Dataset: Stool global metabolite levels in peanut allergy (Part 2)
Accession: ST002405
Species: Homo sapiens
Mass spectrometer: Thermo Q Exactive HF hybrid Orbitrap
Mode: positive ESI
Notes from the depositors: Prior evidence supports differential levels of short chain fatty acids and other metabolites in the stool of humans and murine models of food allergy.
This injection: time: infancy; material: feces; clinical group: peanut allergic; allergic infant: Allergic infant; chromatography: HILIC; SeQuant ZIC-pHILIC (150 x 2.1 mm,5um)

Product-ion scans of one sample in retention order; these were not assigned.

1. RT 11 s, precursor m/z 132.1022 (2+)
|m/z|RA|
|-----|-----|
|86.0972|100|
|132.1024|7|
|69.0709|6|
|115.0955|4|

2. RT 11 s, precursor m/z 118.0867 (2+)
|m/z|RA|
|-----|-----|
|72.0816|100|
|55.0551|22|
|101.0603|21|
|100.0762|8|
|56.0503|7|
|118.0868|7|

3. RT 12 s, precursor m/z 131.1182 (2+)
|m/z|RA|
|-----|-----|
|114.0918|100|
|131.1181|65|
|72.0816|62|
|72.0452|11|
|86.0973|7|

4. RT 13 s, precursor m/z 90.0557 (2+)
|m/z|RA|
|-----|-----|
|72.0816|100|
|73.0850|13|
|90.0553|10|
|70.0661|7|
|73.0657|6|

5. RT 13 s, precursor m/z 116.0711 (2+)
|m/z|RA|
|-----|-----|
|70.0660|100|
|116.0711|30|

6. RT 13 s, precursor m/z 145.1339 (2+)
|m/z|RA|
|-----|-----|
|86.0972|100|
|145.1337|80|
|128.1073|78|
|69.0707|15|
|121.9668|14|
|72.0451|7|
|72.0816|7|
|62.9299|7|
|58.9346|6|
|82.3389|5|

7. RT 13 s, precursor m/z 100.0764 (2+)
|m/z|RA|
|-----|-----|
|100.0763|100|
|56.0504|11|
|83.0863|9|
|55.0551|6|
|82.0659|5|
|78.9596|1|
|78.8868|1|
|107.8816|1|
|96.2262|1|
|82.5118|1|

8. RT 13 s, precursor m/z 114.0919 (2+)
|m/z|RA|
|-----|-----|
|114.0918|100|
|79.0550|6|
|69.0706|5|
|96.0814|4|
|68.0502|1|
|72.0814|1|
|55.0552|1|
|79.7004|1|
|97.0651|1|
|83.0658|1|

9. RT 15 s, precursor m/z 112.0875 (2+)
|m/z|RA|
|-----|-----|
|95.0611|100|
|112.0874|34|
|68.0505|7|
|83.0612|5|

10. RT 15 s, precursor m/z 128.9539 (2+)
|m/z|RA|
|-----|-----|
|128.9539|100|
|62.9826|18|
|82.3941|3|
|78.9032|3|
|86.2400|3|
|77.9402|3|
|78.8175|3|
|82.4293|3|
|82.4494|2|
|72.4536|2|

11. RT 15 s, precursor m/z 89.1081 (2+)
|m/z|RA|
|-----|-----|
|72.0816|100|
|72.0453|5|

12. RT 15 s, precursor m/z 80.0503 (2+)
|m/z|RA|
|-----|-----|
|80.0503|100|
|53.0395|1|
